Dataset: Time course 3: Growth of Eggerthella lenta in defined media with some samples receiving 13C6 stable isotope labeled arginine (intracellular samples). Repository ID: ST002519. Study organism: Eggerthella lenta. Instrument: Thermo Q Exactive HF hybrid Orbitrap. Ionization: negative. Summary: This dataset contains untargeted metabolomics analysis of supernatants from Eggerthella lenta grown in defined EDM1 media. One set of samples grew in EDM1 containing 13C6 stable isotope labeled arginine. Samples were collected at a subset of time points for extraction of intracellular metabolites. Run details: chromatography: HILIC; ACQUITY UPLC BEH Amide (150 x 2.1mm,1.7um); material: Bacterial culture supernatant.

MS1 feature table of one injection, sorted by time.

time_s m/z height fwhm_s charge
90 498.7849 1.4e4 25 -
90 353.8492 1.3e4 40 -
90 173.8841 1.2e4 17 -
90 206.9218 1.1e4 4 -
90 193.9324 9.7e3 7 -
90 116.8980 8.5e3 9 -
91 225.8975 6.1e4 38 -
91 212.9109 5.6e4 21 -
91 241.9139 5.2e4 32 -
91 212.9372 3.0e4 31 -
91 242.8877 2.1e4 36 -
91 117.0424 1.3e4 31 -
91 165.9293 1.2e4 5 -
91 100.0041 1.1e4 9 -
91 127.9420 1.1e4 8 -
91 172.8678 1.1e4 4 -
91 117.0751 9.4e3 7 -
92 232.8590 2.2e4 47 -
92 100.9298 1.7e4 8 -
92 217.8545 1.3e4 5 -
92 258.8573 1.2e4 9 -
92 281.9504 1.0e4 8 -
92 206.9726 8.4e3 7 -
92 146.9070 1.1e4 6 -
92 116.0378 9.8e3 7 -
93 231.8850 3.6e4 25 -
93 100.9536 2.4e4 7 -
93 121.0044 1.3e4 4 -
93 114.9898 1.2e4 12 -
93 187.9360 1.1e4 9 -
93 168.0303 1.1e4 10 -
94 173.0819 6.0e4 4 -
95 365.8496 1.8e4 19 -
95 156.8658 1.3e4 27 -
95 265.9123 8.6e3 4 -
95 256.8935 1.3e4 32 -
95 229.9730 1.0e4 12 -
96 125.8732 2.4e4 47 -
96 221.0820 2.0e4 4 -
96 161.8501 1.0e4 8 -
96 362.7796 1.0e4 4 -
97 212.0159 2.2e4 15 -
97 91.0004 1.6e4 16 -
97 271.8350 9.0e3 4 -
97 390.8390 9.1e3 7 -
98 159.0663 6.6e4 6 -
98 167.9318 5.6e4 6 -
98 202.9291 4.9e4 39 -
98 115.0765 4.3e4 7 -
98 169.9288 2.0e4 4 -
98 71.0139 1.6e4 10 -
98 154.0510 7.6e3 6 -
99 98.9069 1.2e4 14 -
99 205.9234 1.1e4 11 -
99 121.0044 1.0e4 16 -
99 106.0096 8.4e3 4 -
100 193.9323 7.9e3 8 -
101 335.8357 1.8e4 80 -
101 189.9404 1.0e4 10 -
101 206.8600 8.3e3 8 -
102 115.0037 6.9e4 5 -
102 333.8388 3.0e4 7 -
102 112.9636 2.8e4 6 -
102 379.8659 1.6e4 53 -
102 234.8562 1.5e4 49 -
102 235.8597 9.5e3 12 -
103 212.0192 2.6e4 16 -
103 231.8662 1.7e4 5 -
103 370.8534 1.7e4 29 -
103 269.8453 1.6e4 74 -
103 355.8500 1.6e4 51 -
103 148.9425 1.2e4 15 -
103 91.9213 1.1e4 23 -
103 112.0041 1.1e4 12 -
103 230.9021 1.1e4 7 -
103 142.9442 1.0e4 7 -
103 105.9695 1.0e4 25 -
103 84.9388 9.5e3 8 -
103 218.8536 1.4e4 12 -
103 246.8953 1.2e4 18 -
103 187.9358 1.0e4 16 -
103 319.7710 9.7e3 21 -
104 277.8770 1.3e4 63 -
104 269.9065 1.3e4 20 -
104 122.0329 1.0e4 12 -
104 118.0046 9.9e3 4 -
105 172.0981 6.1e4 5 -
105 222.8300 5.5e4 205 -
105 68.0142 4.0e4 113 -
105 190.8813 1.8e4 24 -
105 300.9202 1.7e4 22 -
105 250.9203 1.2e4 45 -
105 296.8922 1.0e4 4 -
105 229.9160 9.3e3 5 -
105 258.8572 9.0e3 5 -
105 146.0248 8.5e3 10 -
105 191.9285 2.2e4 20 -
105 229.9730 9.1e3 3 -
105 264.8892 8.0e3 9 -
106 93.0458 2.5e4 4 -
106 231.9943 1.9e4 11 -
106 217.8785 1.3e4 8 -
106 271.9217 1.1e4 4 -
106 170.8842 1.1e4 64 -
106 391.8714 1.0e4 7 -
106 306.8593 1.0e4 17 -
107 182.8714 1.7e4 7 -
107 277.9067 1.3e4 12 -
107 128.0089 1.0e4 28 -
107 364.8740 8.0e3 10 -
107 325.8443 7.7e3 10 -
108 61.9977 3.2e4 10 -
108 173.0820 3.0e4 4 -
108 103.0401 2.9e4 4 -
108 100.9533 2.4e4 13 -
108 115.9264 2.4e4 3 -
108 144.8928 2.3e4 4 -
108 116.9528 2.1e4 12 -
108 113.0087 1.8e4 13 -
108 177.9131 1.0e4 16 -
108 281.9499 1.0e4 8 -
108 362.7796 1.2e4 7 -
108 188.8876 9.4e3 5 -
108 183.8980 8.2e3 7 -
109 144.0455 3.0e4 15 -
109 181.8377 1.8e4 37 -
109 341.8373 1.4e4 39 -
109 318.8303 1.1e4 8 -
109 151.8742 8.1e3 5 -
110 100.9354 2.3e4 14 -
110 116.9306 2.0e4 7 -
110 498.7848 1.5e4 18 -
110 245.9028 1.4e4 36 -
110 241.7938 1.0e4 21 -
111 261.8926 7.1e4 81 -
111 192.9002 2.6e4 40 -
111 244.8971 2.6e4 36 -
111 190.8801 1.8e4 24 -
111 161.8846 1.6e4 15 -
111 223.8396 1.5e4 38 -
111 116.9961 1.4e4 90 -
111 139.8952 1.4e4 17 -
111 119.0252 1.3e4 20 -
111 156.0304 1.2e4 27 -
111 165.0751 1.2e4 27 -
111 184.8686 1.2e4 9 -
111 249.8922 1.1e4 35 -
111 108.0456 1.1e4 22 -
111 220.9270 1.0e4 9 -
111 385.8737 9.7e3 6 -
111 171.0664 9.5e3 8 -
111 78.9860 9.0e3 8 -
111 352.8538 8.1e3 3 -
111 90.9877 5.1e4 7 -
111 159.8869 2.5e4 72 -
111 292.8702 2.4e4 14 -
111 231.8655 1.9e4 29 -
111 372.8084 1.4e4 15 -
111 91.0302 1.4e4 29 -
111 60.9754 1.0e4 27 -
111 173.8843 9.4e3 30 -
112 247.8925 4.0e4 56 -
112 98.9069 1.4e4 16 -
112 83.0252 1.3e4 31 -
112 180.9190 1.3e4 5 -
112 165.9293 1.2e4 49 -
112 235.9087 1.2e4 15 -
112 176.0387 1.1e4 15 -
112 296.8921 1.1e4 10 -
112 243.8298 8.7e3 8 -
114 323.9008 7.7e3 9 -
114 142.9442 9.5e3 12 -
114 143.9390 9.0e3 13 -
115 112.0041 1.2e4 10 -
115 101.9242 1.0e4 7 -
115 119.0170 1.0e4 10 -
116 115.9443 4.6e4 21 -
116 212.1309 2.6e4 26 -
116 215.8809 1.5e4 14 -
116 246.8952 1.4e4 29 -
116 190.9185 7.5e3 7 -
117 271.9216 1.1e4 5 -
117 212.0162 2.2e4 5 -
117 356.8297 1.4e4 18 -
117 311.8574 1.3e4 20 -
117 231.9183 1.2e4 4 -
117 117.0425 1.2e4 66 -
117 130.0591 1.0e4 5 -
117 192.9334 1.0e4 4 -
117 391.8713 9.1e3 5 -
117 243.9689 8.8e3 18 -
118 221.8426 7.0e4 80 -
118 284.8382 6.1e4 78 -
118 144.9556 2.5e4 31 -
118 231.9960 2.0e4 16 -
118 115.9161 1.9e4 24 -
118 294.8673 1.3e4 13 -
118 91.0084 1.1e4 12 -
118 206.1552 1.0e4 3 -
118 135.9024 9.6e3 9 -
118 171.0777 8.8e3 7 -
118 62.9854 7.9e3 8 -
118 128.0088 7.6e3 11 -
119 234.8200 1.4e4 6 -
119 74.0248 1.1e4 22 -
119 187.9365 9.3e3 12 -
119 235.8279 9.1e3 7 -
119 295.8315 1.3e4 15 -
119 102.9337 1.0e4 17 -
119 319.8890 1.0e4 18 -
119 235.9939 8.6e3 8 -
120 136.9098 3.1e4 72 -
120 357.8808 2.0e4 51 -
120 265.9123 1.4e4 15 -
120 146.0248 9.3e3 16 -
120 100.0405 7.9e3 8 -
120 193.0700 7.6e3 8 -
120 161.9356 7.4e3 4 -
121 110.9758 2.0e4 8 -
121 217.8784 1.2e4 25 -
121 340.8375 1.1e4 6 -
121 277.9065 1.1e4 13 -
121 296.9982 8.3e3 13 -
122 212.1343 1.9e4 6 -
122 249.8491 1.6e4 59 -
122 270.9430 1.5e4 114 -
122 178.9035 1.2e4 10 -
122 306.8592 1.1e4 24 -
122 403.8318 9.8e3 4 -
122 113.0087 1.8e4 4 -
122 260.8162 1.6e4 60 -
122 255.9274 1.0e4 14 -
122 143.9521 8.8e3 12 -
123 191.9285 1.9e4 24 -
124 196.8533 4.7e4 60 -
124 116.9064 2.1e4 15 -
124 115.9169 1.5e4 7 -
124 113.0245 1.3e4 26 -
124 251.8462 1.1e4 7 -
124 265.9203 9.1e3 18 -
124 281.9502 7.5e3 4 -
124 64.4554 7.2e3 6 -
125 297.8694 5.4e4 77 -
125 224.8271 5.1e4 200 -
125 316.9096 4.3e4 74 -
125 366.8577 2.8e4 43 -
125 385.8476 1.3e4 23 -
125 355.8211 1.3e4 33 -
125 143.0353 8.5e3 5 -
125 325.8447 8.1e3 12 -
125 243.8301 8.1e3 10 -
125 221.8747 4.7e4 34 -
125 213.8841 2.6e4 16 -
125 146.9710 1.3e4 14 -
125 103.0402 9.0e3 10 -
126 61.9971 4.3e4 4 -
126 198.8508 1.7e4 30 -
128 212.0158 1.4e4 10 -
128 121.0044 1.2e4 20 -
128 215.0100 1.1e4 17 -
129 116.9310 2.2e4 9 -
129 116.9330 1.0e4 6 -
129 385.8736 7.6e3 10 -
130 176.0389 1.1e4 5 -
130 214.0816 1.0e4 15 -
130 115.9433 4.5e4 4 -
130 112.9886 2.4e4 10 -
130 231.8705 1.7e4 38 -
130 146.9710 1.2e4 3 -
130 74.0248 1.1e4 32 -
130 119.0170 1.1e4 7 -
130 235.9326 9.8e3 10 -
130 150.9344 9.4e3 10 -
130 283.8413 8.3e3 6 -
131 177.9032 5.6e4 94 -
131 173.8289 1.2e4 34 -
131 200.0931 9.7e3 15 -
131 196.8773 8.2e3 12 -
131 235.9085 7.7e3 6 -
132 294.8968 2.6e4 76 -
132 190.8818 1.3e4 15 -
132 166.8946 1.2e4 29 -
132 112.0041 1.2e4 10 -
132 364.8740 1.1e4 4 -
132 146.9414 1.1e4 18 -
132 114.9899 1.1e4 7 -
132 146.9071 1.1e4 14 -
132 193.8157 9.9e3 9 -
132 324.8464 8.8e3 14 -
132 150.9164 8.7e3 17 -
132 142.9442 8.5e3 9 -
133 253.8269 4.0e4 58 -
133 144.8922 2.2e4 20 -
133 229.9731 1.2e4 24 -
133 250.9203 1.1e4 22 -
133 273.8914 9.4e3 15 -
133 171.0123 6.5e4 9 -
133 212.1342 2.0e4 4 -
133 255.9274 1.2e4 25 -
133 128.0089 1.1e4 26 -
133 105.9696 1.0e4 15 -
133 156.8658 1.0e4 8 -
133 248.8873 9.7e3 11 -
133 391.8716 9.4e3 20 -
133 169.0619 7.6e3 4 -
134 300.9201 1.8e4 12 -
134 138.9069 1.3e4 74 -
134 356.8298 1.2e4 15 -
134 294.1795 9.8e3 7 -
134 173.8844 8.6e3 12 -
134 326.9038 8.6e3 5 -
134 264.9474 8.4e3 7 -
134 204.9055 8.3e3 10 -
135 221.9030 4.1e4 181 -
135 212.0634 1.4e4 8 -
135 139.8952 1.2e4 21 -
135 144.9301 1.1e4 9 -
136 321.9039 1.9e4 32 -
136 177.9131 1.1e4 49 -
136 159.0664 1.0e4 13 -
136 168.0303 9.9e3 15 -
136 115.8979 4.4e4 7 -
136 83.0252 1.0e4 25 -
137 288.9127 1.4e4 62 -
137 340.8371 1.3e4 14 -
137 206.9218 1.3e4 44 -
137 277.1845 1.2e4 6 -
137 120.9078 8.4e3 10 -
138 115.9159 1.9e4 9 -
138 223.9005 1.4e4 20 -
138 281.9504 8.7e3 7 -
138 143.9156 8.4e3 5 -
139 263.8896 4.9e4 75 -
139 116.9520 2.1e4 14 -
139 112.9644 2.1e4 5 -
139 304.8621 1.6e4 65 -
139 123.9020 1.5e4 79 -
139 182.8714 1.5e4 22 -
139 178.9034 1.4e4 32 -
139 117.0213 1.2e4 21 -
139 364.8741 1.1e4 7 -
139 156.0304 1.0e4 22 -
139 133.9237 1.0e4 12 -
139 325.8446 1.0e4 12 -
139 469.7816 9.4e3 10 -
139 326.8461 8.9e3 7 -
139 206.1551 8.6e3 5 -
139 117.0751 7.8e3 18 -
139 146.0248 7.3e3 7 -
139 215.8768 4.0e4 64 -
139 115.9444 4.0e4 7 -
139 119.0170 1.2e4 38 -
139 498.7849 1.2e4 10 -
139 128.0619 1.1e4 28 -
139 118.0047 9.7e3 7 -
139 118.8997 9.3e3 5 -
139 319.8890 9.1e3 5 -
139 389.7987 8.8e3 32 -
140 91.0195 5.0e4 15 -
140 116.9310 1.4e4 6 -
140 235.9943 8.2e3 4 -
141 146.9709 1.2e4 14 -
141 175.9814 8.1e3 12 -
142 100.9156 2.4e4 4 -
142 341.8373 1.2e4 33 -
142 365.8495 1.1e4 27 -
142 101.9242 9.6e3 11 -
142 353.8491 1.1e4 7 -
142 165.0751 1.0e4 28 -
143 258.8190 4.4e4 81 -
143 239.8520 2.1e4 28 -
143 156.8659 1.2e4 6 -
143 205.9234 1.1e4 42 -
143 214.0811 9.8e3 22 -
143 108.0456 9.6e3 32 -
143 193.9269 8.9e3 4 -
143 355.8208 8.8e3 7 -
143 265.8865 8.4e3 6 -
144 115.8969 3.6e4 10 -
144 90.9871 3.5e4 12 -
144 185.9113 1.3e4 64 -
144 217.8785 1.2e4 18 -
144 115.9169 1.1e4 7 -
144 271.9215 9.8e3 8 -
144 115.9241 3.4e4 11 -
144 212.1294 1.7e4 4 -
145 144.8909 2.5e4 4 -
145 231.8658 1.4e4 24 -
145 119.0252 1.1e4 30 -
145 210.0596 9.9e3 14 -
145 105.9695 9.2e3 24 -
145 190.8589 9.1e3 32 -
145 176.0388 8.7e3 13 -
146 256.8222 4.4e4 61 -
146 61.9796 3.7e4 10 -
146 100.9261 2.9e4 69 -
146 319.8276 2.2e4 35 -
146 359.8777 2.2e4 17 -
146 98.9069 1.5e4 45 -
146 212.0635 1.5e4 28 -
